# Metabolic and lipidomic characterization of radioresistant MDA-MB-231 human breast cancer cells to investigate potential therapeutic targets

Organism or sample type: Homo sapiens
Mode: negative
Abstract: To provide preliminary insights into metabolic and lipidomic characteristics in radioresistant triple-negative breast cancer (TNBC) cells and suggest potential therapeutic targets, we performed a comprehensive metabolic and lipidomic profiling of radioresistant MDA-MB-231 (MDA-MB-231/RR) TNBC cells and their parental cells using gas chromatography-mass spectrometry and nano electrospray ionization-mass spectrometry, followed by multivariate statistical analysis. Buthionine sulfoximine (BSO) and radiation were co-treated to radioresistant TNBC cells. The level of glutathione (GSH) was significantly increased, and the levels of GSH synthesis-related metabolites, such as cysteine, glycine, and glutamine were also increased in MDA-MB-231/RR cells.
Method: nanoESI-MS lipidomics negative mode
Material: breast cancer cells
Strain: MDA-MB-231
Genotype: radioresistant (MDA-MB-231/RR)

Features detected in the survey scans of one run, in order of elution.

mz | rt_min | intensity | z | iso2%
570.1 | 1.11 | 3.1e3 | - | -
785.0 | 1.12 | 4.9e3 | - | -
595.7 | 1.12 | 4.6e3 | - | -
1040.3 | 1.12 | 4.2e3 | - | -
576.2 | 1.12 | 4.1e3 | - | -
832.0 | 1.12 | 3.7e3 | - | -
1068.3 | 1.12 | 3.4e3 | - | -
865.5 | 1.12 | 3.2e3 | - | -
641.8 | 1.12 | 3.1e3 | - | -
837.5 | 1.12 | 2.9e3 | - | -
549.3 | 1.12 | 2.8e3 | - | -
613.2 | 1.12 | 5.7e3 | - | -
565.8 | 1.12 | 5.6e3 | - | -
1062.6 | 1.12 | 3.3e3 | - | -
835.2 | 1.12 | 3.3e3 | - | -
746.6 | 1.12 | 3.1e3 | - | -
832.4 | 1.12 | 3.0e3 | - | -
658.4 | 1.12 | 2.8e3 | - | -
558.4 | 1.12 | 5.4e3 | - | -
535.8 | 1.12 | 5.2e3 | - | -
759.2 | 1.12 | 4.6e3 | - | -
609.7 | 1.12 | 4.6e3 | - | -
766.5 | 1.12 | 4.0e3 | - | -
606.1 | 1.12 | 3.9e3 | - | -
550.1 | 1.12 | 3.9e3 | - | -
883.6 | 1.12 | 3.8e3 | - | -
552.1 | 1.12 | 3.8e3 | - | -
861.8 | 1.12 | 3.7e3 | 1 | -
633.2 | 1.12 | 3.6e3 | - | -
816.4 | 1.12 | 2.9e3 | - | -
1065.1 | 1.12 | 2.8e3 | - | -
807.5 | 1.12 | 6.2e3 | - | -
595.5 | 1.12 | 4.5e3 | - | -
762.6 | 1.12 | 4.3e3 | - | -
750.5 | 1.12 | 4.1e3 | - | -
632.9 | 1.12 | 4.1e3 | - | -
1062.9 | 1.12 | 3.4e3 | - | -
783.5 | 1.12 | 2.9e3 | - | -
1036.5 | 1.12 | 2.9e3 | - | -
784.7 | 1.12 | 2.9e3 | - | -
